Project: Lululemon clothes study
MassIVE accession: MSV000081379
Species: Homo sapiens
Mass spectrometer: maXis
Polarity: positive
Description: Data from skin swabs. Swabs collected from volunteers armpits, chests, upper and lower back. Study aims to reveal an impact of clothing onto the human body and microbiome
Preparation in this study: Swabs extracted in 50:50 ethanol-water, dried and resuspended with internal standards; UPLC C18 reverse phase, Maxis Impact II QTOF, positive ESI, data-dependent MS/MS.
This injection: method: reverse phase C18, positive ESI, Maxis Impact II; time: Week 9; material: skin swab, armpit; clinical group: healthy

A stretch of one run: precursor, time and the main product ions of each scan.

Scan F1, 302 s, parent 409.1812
104.024 46
106.023 33
118.042 100
119.048 23
120.040 22
125.103 18
147.117 16
149.097 18
169.139 20
175.111 15
175.140 13
203.020 18
205.016 15
228.074 14
244.162 18
254.120 14
288.144 16
303.064 17
306.161 92
308.154 14
325.238 22
347.263 15
353.237 14
355.107 18
355.659 15
370.196 16
373.202 15
409.179 97

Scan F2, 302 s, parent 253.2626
101.059 19
116.006 16
128.040 7
182.186 19
193.121 13
197.085 14
234.919 9
234.950 10
235.136 16
245.146 16
253.262 100

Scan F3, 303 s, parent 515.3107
95.086 12
123.086 8
125.098 7
127.107 7
144.011 7
151.108 7
162.021 20
172.078 7
173.064 8
175.145 7
179.048 8
203.181 10
245.187 7
269.116 9
273.258 18
320.137 8
329.190 8
336.208 8
337.252 8
339.216 8
384.244 8
387.244 8
394.282 8
398.227 8
497.301 15
498.307 8
513.356 10
515.315 100

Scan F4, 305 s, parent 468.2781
99.102 15
107.084 23
117.064 14
119.086 23
123.082 15
125.094 21
133.101 21
143.078 13
145.028 15
167.086 16
186.139 17
189.165 15
191.178 15
202.059 14
212.134 14
214.114 15
229.107 14
231.177 15
285.244 14
292.136 14
302.267 15
341.218 14
384.704 16
452.225 15
465.333 15
466.283 14
466.353 22
468.276 100

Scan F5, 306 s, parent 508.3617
107.082 7
109.063 6
117.075 9
132.089 8
141.077 8
145.050 7
149.100 9
163.117 12
165.125 9
173.131 12
183.098 9
187.151 9
191.146 8
198.129 7
203.187 7
204.111 7
205.125 9
213.163 7
233.082 7
241.028 7
247.129 7
254.164 7
377.017 7
424.227 8
491.347 7
500.517 8
505.325 11
508.362 100

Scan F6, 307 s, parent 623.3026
93.069 19
111.045 17
120.080 18
123.044 17
177.056 18
179.148 18
184.069 34
240.214 20
259.176 20
261.023 18
268.081 23
301.133 19
337.117 24
344.159 20
365.190 19
396.694 20
414.229 22
422.248 18
429.114 22
436.202 18
437.224 24
504.768 22
521.295 18
566.901 18
585.310 20
621.352 19
621.370 32
623.307 100

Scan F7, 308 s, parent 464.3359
85.028 7
86.034 3
95.088 3
97.069 3
99.081 5
117.070 4
127.115 5
129.068 4
135.083 5
137.105 5
149.058 3
167.143 3
171.119 6
187.146 3
189.122 4
189.170 3
221.162 3
223.169 3
227.125 4
239.138 3
257.186 3
259.975 3
285.210 3
291.162 3
417.282 3
462.324 19
462.374 3
464.338 100

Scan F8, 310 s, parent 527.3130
116.015 10
116.055 10
133.099 10
139.073 14
141.126 9
155.109 8
162.021 12
177.157 8
183.117 16
216.165 10
217.153 8
233.190 10
251.081 11
255.121 9
274.114 10
285.267 9
295.247 12
323.176 9
331.264 16
424.291 16
455.339 9
504.329 9
509.301 13
509.998 10
510.297 16
525.275 11
525.322 11
527.313 100

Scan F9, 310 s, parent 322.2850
95.058 19
111.083 14
112.087 18
133.071 14
151.093 17
153.085 17
207.100 13
208.136 14
212.204 19
261.165 21
271.128 14
279.228 16
300.159 18
304.227 14
320.229 17
320.254 11
322.286 100

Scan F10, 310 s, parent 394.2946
85.032 8
93.075 6
97.090 5
107.087 5
115.092 4
117.068 4
123.079 4
141.090 6
144.101 14
150.101 4
153.092 4
154.973 5
156.076 4
157.056 4
157.077 4
159.083 4
184.072 4
208.130 5
210.204 4
213.232 5
233.198 5
257.074 5
321.221 4
334.235 6
373.206 4
377.241 5
392.281 7
394.298 100

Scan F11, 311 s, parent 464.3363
99.078 8
104.104 7
119.090 6
127.109 6
143.070 7
159.116 7
161.135 9
165.097 7
171.115 10
174.132 6
195.044 8
199.125 7
203.195 6
213.159 6
216.135 8
257.183 9
267.204 7
285.223 6
303.241 8
307.263 7
367.080 6
376.692 7
431.302 7
449.257 8
459.274 7
462.260 6
462.309 12
464.338 100

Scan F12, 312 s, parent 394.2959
85.029 12
93.044 11
102.046 9
109.065 14
124.084 12
126.051 21
127.057 12
135.113 10
187.146 14
189.129 11
216.182 11
227.059 10
241.115 12
250.157 13
268.262 29
269.262 14
290.248 93
291.244 21
292.262 11
314.160 13
315.107 9
324.057 10
333.204 16
335.303 100
336.305 15
336.674 11
366.259 11
373.687 9

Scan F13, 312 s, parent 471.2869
95.089 22
111.083 16
113.044 16
116.012 16
135.044 15
161.139 18
162.021 42
173.134 17
185.075 15
191.166 14
217.190 15
268.107 17
327.241 15
351.235 27
353.195 15
353.232 16
361.216 18
362.750 15
371.329 15
403.257 15
410.282 16
418.256 17
436.371 17
437.257 15
454.265 31
469.293 20
469.422 17
471.289 100

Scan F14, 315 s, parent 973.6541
231.010 7
241.119 7
267.700 9
268.263 100
269.266 20
290.246 7
310.143 6
318.205 8
330.297 6
333.184 6
369.212 6
371.327 66
372.332 13
373.303 6
373.336 5
387.162 6
393.308 11
394.317 6
446.876 7
450.259 7
558.413 8
564.287 5
568.353 7
575.454 6
604.372 6
658.326 7
831.546 6
842.469 8

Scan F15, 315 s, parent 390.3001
95.068 27
98.108 26
105.029 24
109.105 23
110.076 19
118.048 19
126.054 55
151.148 27
184.072 24
223.071 19
249.226 19
257.183 19
268.265 96
269.272 23
281.109 27
290.183 21
290.239 41
317.250 24
320.312 20
335.304 100
336.317 22
349.311 19
371.186 23
371.301 19
372.253 21
373.318 22
374.273 19
388.262 42

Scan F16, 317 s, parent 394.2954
85.029 10
91.053 9
97.102 8
107.086 9
123.038 8
127.075 9
133.100 8
135.082 9
156.076 8
157.053 7
157.085 9
189.165 12
192.187 9
201.157 8
204.085 10
217.100 7
233.198 8
235.118 7
277.210 10
333.173 9
357.197 7
359.217 11
373.199 10
374.127 8
377.255 8
385.189 9
392.288 21
394.294 100

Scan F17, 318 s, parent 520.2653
88.036 24
99.081 23
105.070 26
113.084 19
121.053 26
144.006 22
147.100 19
149.100 21
162.018 22
165.094 20
173.138 19
188.074 23
189.132 21
200.108 19
207.999 20
225.065 19
233.259 27
302.129 20
307.142 19
329.198 22
335.261 100
336.266 35
348.251 30
349.270 19
498.489 24
518.245 21
518.313 19
518.391 21

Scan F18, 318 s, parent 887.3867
131.043 10
163.112 11
172.089 14
209.152 9
231.071 10
251.167 11
268.261 10
370.302 21
372.334 14
373.318 12
410.735 12
411.118 10
422.240 10
434.203 10
435.125 12
442.241 12
464.329 10
523.253 10
540.350 10
573.336 9
604.348 10
665.397 10
671.101 9
844.344 11
859.877 9
865.281 16
874.473 9
887.391 100

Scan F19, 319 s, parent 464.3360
99.085 30
109.063 21
126.096 23
145.103 25
155.110 20
157.122 22
159.031 24
160.052 21
161.127 23
164.951 19
171.079 24
175.119 22
175.148 25
203.109 23
207.066 23
219.106 27
227.122 35
231.156 32
275.273 21
278.198 19
279.156 23
285.187 22
405.272 22
409.191 21
431.283 22
447.234 22
450.289 20
464.340 100

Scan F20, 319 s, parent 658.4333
109.068 19
135.110 17
157.088 17
183.125 19
185.095 18
215.180 18
221.157 18
228.123 19
243.152 19
246.163 18
289.146 20
291.205 18
311.208 18
321.175 23
332.192 20
339.154 23
357.281 100
358.283 38
361.168 20
370.297 63
371.297 22
376.295 28
393.304 44
395.201 19
399.010 20
405.681 20
499.258 21
656.327 18

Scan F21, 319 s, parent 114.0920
97.079 18
114.093 100

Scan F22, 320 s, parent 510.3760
121.104 7
133.101 8
137.059 8
141.077 10
145.103 12
147.117 7
153.092 7
175.111 11
176.101 9
204.122 7
208.116 9
227.135 8
239.021 8
241.144 11
251.170 8
277.185 7
290.203 9
309.141 13
313.191 8
324.262 8
331.260 10
351.260 11
353.155 8
371.247 8
377.180 10
491.301 9
508.372 8
510.376 100

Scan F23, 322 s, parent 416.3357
85.030 3
96.090 4
119.085 3
135.084 5
143.894 4
144.101 6
145.060 4
146.052 5
159.071 4
198.185 3
217.138 5
229.153 4
237.224 5
253.999 4
266.096 5
281.112 3
316.187 5
339.216 3
339.254 7
353.065 3
357.273 4
358.014 5
371.078 5
381.322 4
398.191 3
406.122 4
414.317 12
416.337 100

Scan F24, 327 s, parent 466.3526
83.080 13
85.033 14
86.061 13
109.101 38
127.110 12
135.042 12
161.104 13
163.152 12
167.127 18
183.120 12
207.170 12
209.118 12
218.167 13
219.145 13
223.148 16
226.076 13
249.148 13
262.109 12
275.168 13
304.207 12
309.278 13
311.119 15
364.175 12
365.156 14
372.738 12
423.166 14
464.308 12
466.352 100

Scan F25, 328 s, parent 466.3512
97.065 21
110.107 18
130.049 16
139.078 22
141.032 18
144.104 25
175.145 17
177.040 16
187.157 22
189.168 19
203.173 17
204.099 17
208.180 15
257.224 18
271.201 20
293.118 19
300.919 17
301.112 15
313.167 16
339.245 17
343.233 25
373.234 17
409.311 19
419.295 16
429.313 21
464.273 18
464.334 26
466.351 100

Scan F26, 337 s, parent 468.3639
99.083 13
100.084 5
121.102 9
123.117 7
131.087 5
137.098 5
151.113 9
155.144 6
156.116 6
167.145 5
198.197 5
209.187 6
221.157 7
235.170 5
243.072 5
243.149 5
271.096 6
271.239 7
289.259 8
299.238 6
307.266 10
308.287 6
310.168 5
325.273 5
343.211 5
417.682 5
466.354 5
468.370 100

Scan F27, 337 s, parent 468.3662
85.031 2
94.075 2
99.082 3
105.076 2
107.088 2
110.103 2
127.111 4
141.128 3
149.061 2
181.158 3
191.180 3
193.158 3
201.171 2
203.176 3
210.193 3
249.088 2
271.087 3
271.165 2
289.251 3
291.249 2
299.268 3
307.264 15
308.270 4
339.785 2
410.285 3
423.170 3
453.334 2
468.370 100

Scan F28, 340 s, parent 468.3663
99.083 4
100.088 4
109.092 4
123.113 4
135.116 4
155.142 5
157.143 3
159.076 4
163.112 4
201.002 4
219.206 4
224.197 5
229.126 4
250.259 4
261.268 5
271.245 4
289.249 5
307.262 4
309.208 4
366.192 4
391.295 4
410.293 4
413.067 4
432.342 4
435.250 5
466.336 4
466.370 4
468.367 100

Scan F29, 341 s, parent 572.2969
81.079 18
94.073 18
97.098 20
106.051 21
121.067 18
123.118 32
131.086 18
145.104 19
147.115 22
155.013 19
158.105 19
168.143 22
173.141 20
183.142 18
195.122 31
199.148 20
215.159 18
217.147 20
299.143 19
321.193 19
337.246 19
385.276 42
387.287 100
388.292 34
388.342 22
417.222 21
569.358 19
570.282 26

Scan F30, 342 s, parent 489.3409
97.100 11
121.102 11
123.045 12
137.091 8
138.094 9
145.103 8
149.098 8
175.117 8
189.116 11
201.132 10
203.179 10
241.154 11
245.200 12
277.176 12
283.183 8
283.210 10
298.193 11
313.220 9
366.291 10
376.299 8
392.253 11
456.352 10
472.294 9
473.287 13
473.368 11
474.302 8
486.317 9
489.344 100

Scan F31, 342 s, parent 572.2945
88.036 25
99.079 19
127.082 20
133.079 31
153.092 20
173.101 24
174.025 21
185.046 21
187.092 19
192.113 20
205.091 20
207.976 20
207.999 34
209.164 20
239.240 20
260.053 19
275.151 28
364.297 24
385.197 23
385.277 43
386.308 20
387.291 100
388.295 24
435.175 21
555.413 34
557.318 21
570.277 43
570.364 21

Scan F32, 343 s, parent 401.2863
144.092 4
145.014 3
159.096 4
161.142 2
219.136 3
234.087 3
237.263 3
257.171 3
261.168 3
274.098 3
279.179 3
291.293 3
303.162 3
305.159 3
311.168 3
312.202 3
319.208 3
320.208 3
323.066 2
340.259 3
366.261 3
368.146 3
371.247 3
383.291 4
385.159 3
399.114 3
399.327 10
401.288 100

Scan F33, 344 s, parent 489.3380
115.075 9
118.092 13
123.082 9
139.080 9
180.093 9
181.120 8
197.192 8
216.145 8
227.134 10
228.117 9
231.125 10
238.166 8
261.114 8
271.067 9
277.150 8
287.188 9
289.214 9
303.134 8
311.200 8
331.235 8
341.211 9
351.193 7
375.172 9
376.353 8
379.760 8
445.320 8
450.500 11
489.339 100

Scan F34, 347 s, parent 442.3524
85.041 8
95.076 12
109.065 8
109.105 19
119.085 9
133.096 10
139.026 10
144.099 12
165.125 9
171.102 9
205.205 9
219.215 9
225.110 11
235.197 9
239.249 8
245.222 8
270.087 9
283.190 8
308.112 8
367.145 8
367.325 8
383.280 8
384.104 11
385.178 10
407.127 10
423.311 8
440.337 7
442.354 100

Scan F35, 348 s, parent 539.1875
117.094 13
121.025 12
121.097 14
123.089 13
143.009 12
151.066 11
181.126 12
189.113 11
198.127 10
227.164 12
228.126 11
271.152 10
285.709 11
337.246 11
338.674 12
343.222 15
387.209 11
393.229 13
438.392 12
453.256 17
475.788 13
506.336 13
521.823 11
528.001 12
531.268 13
536.359 12
537.342 12
539.190 100

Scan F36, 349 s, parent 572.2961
93.069 22
95.089 22
105.067 18
107.087 22
129.070 24
143.104 22
169.100 18
184.072 21
189.165 19
191.178 21
216.112 21
223.121 25
235.133 18
267.117 21
267.162 25
267.191 19
301.209 21
311.248 24
316.151 19
353.195 24
383.248 31
387.289 100
388.292 32
390.314 18
447.364 18
506.335 20
532.291 21
557.354 23

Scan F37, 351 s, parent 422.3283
110.107 30
126.053 50
147.080 26
156.078 18
165.125 23
173.151 16
177.120 18
185.190 19
209.117 20
235.215 26
271.014 17
273.248 20
274.213 23
283.153 19
283.206 18
293.213 20
297.295 28
298.306 23
303.153 18
318.255 18
320.283 21
363.340 34
364.334 39
369.147 19
400.133 18
405.164 18
413.200 17
422.328 100

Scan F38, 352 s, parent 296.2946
97.100 10
173.112 13
195.194 10
219.212 6
249.224 14
259.199 9
279.163 6
279.233 6
296.295 100

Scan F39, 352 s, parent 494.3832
104.111 21
184.058 45
184.074 70
207.184 23
257.158 22
293.193 18
297.244 20
298.207 16
299.263 27
310.210 15
313.255 24
315.165 17
331.181 19
333.192 17
356.043 17
366.250 19
386.187 17
393.303 16
413.314 20
415.227 31
431.254 16
440.246 17
451.109 19
459.314 22
473.342 22
477.297 16
478.332 16
494.388 100

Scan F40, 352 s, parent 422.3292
93.072 12
95.063 18
147.074 20
171.103 18
177.107 13
233.140 11
255.975 11
271.969 11
273.232 12
281.109 17
282.209 12
283.197 11
285.154 18
305.117 16
311.084 13
320.299 28
321.168 15
351.145 16
361.242 16
385.330 16
387.076 14
387.153 11
401.226 20
405.165 16
406.175 18
407.264 13
420.218 13
422.326 100

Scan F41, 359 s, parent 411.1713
85.013 29
121.112 35
173.150 32
175.113 32
195.035 27
223.148 22
225.150 34
229.086 23
240.146 24
241.152 26
243.164 43
249.229 42
259.160 27
261.176 36
265.138 32
269.187 29
270.191 23
282.235 24
287.189 67
290.203 31
311.199 28
322.811 23
331.214 76
332.211 29
348.179 28
349.221 43
395.156 24
411.172 100

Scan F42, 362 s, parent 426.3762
322.234 3
322.311 100
323.313 35
324.319 4
366.268 3
424.341 41
426.375 12

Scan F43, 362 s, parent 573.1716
95.089 53
125.094 28
129.051 32
135.121 23
171.102 25
181.085 24
191.103 25
208.001 24
211.120 25
213.162 24
218.152 30
231.168 27
245.212 22
253.175 30
289.067 23
303.168 42
338.248 24
339.227 27
367.210 25
383.221 25
389.308 77
400.236 29
457.292 23
501.253 26
530.318 27
537.349 23
553.351 31
573.172 100

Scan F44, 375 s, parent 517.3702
107.081 6
125.098 8
162.972 6
171.101 6
201.168 7
202.053 6
219.209 7
223.091 6
227.131 10
245.137 19
269.151 6
273.155 7
275.153 7
301.053 6
312.254 7
327.201 6
365.014 9
411.360 7
473.310 8
481.346 11
482.351 7
483.211 6
497.348 7
498.483 7
499.324 6
499.404 7
514.379 8
517.368 100

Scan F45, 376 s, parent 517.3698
99.041 12
189.113 16
223.207 11
227.134 41
233.070 14
237.134 14
245.103 14
245.133 31
249.053 13
253.216 12
275.190 14
282.268 15
287.178 14
297.251 19
312.282 15
313.156 12
315.185 14
327.249 13
407.283 13
422.358 13
423.198 11
481.383 14
489.300 12
496.556 15
497.341 16
501.302 12
515.365 11
517.368 100

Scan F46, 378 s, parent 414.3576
85.015 7
95.047 6
139.108 8
149.126 6
153.087 6
166.040 6
169.193 6
187.138 6
209.158 8
225.259 8
226.169 6
235.249 6
237.214 6
253.251 8
263.083 6
271.270 6
307.194 6
319.273 7
319.286 7
319.294 11
324.331 6
340.225 7
351.181 6
355.291 10
380.292 8
412.282 6
412.340 11
414.358 100

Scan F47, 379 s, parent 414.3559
85.032 22
93.065 6
161.101 11
169.159 6
173.122 10
175.106 10
217.188 6
227.089 8
251.246 10
269.240 8
271.253 7
272.104 11
287.195 7
289.152 13
290.273 7
311.323 8
319.289 12
325.734 10
337.257 10
353.274 8
355.283 11
356.285 10
367.259 7
371.228 6
398.179 12
399.328 11
412.787 9
414.359 100

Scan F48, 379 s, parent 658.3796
189.044 3
561.398 100
562.400 25
563.408 7
577.366 4

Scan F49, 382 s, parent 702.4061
233.069 3
605.425 100
606.428 31
607.433 9

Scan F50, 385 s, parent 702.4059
187.154 3
237.116 3
375.251 4
397.224 4
449.211 3
455.170 3
605.425 100
606.429 32
606.528 4
607.426 9

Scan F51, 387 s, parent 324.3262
111.115 23
123.117 14
147.112 12
181.018 18
193.121 12
223.973 23
249.229 18
251.028 13
280.238 17
280.298 22
291.232 18
305.141 12
306.252 15
307.267 12
322.293 15
324.327 100
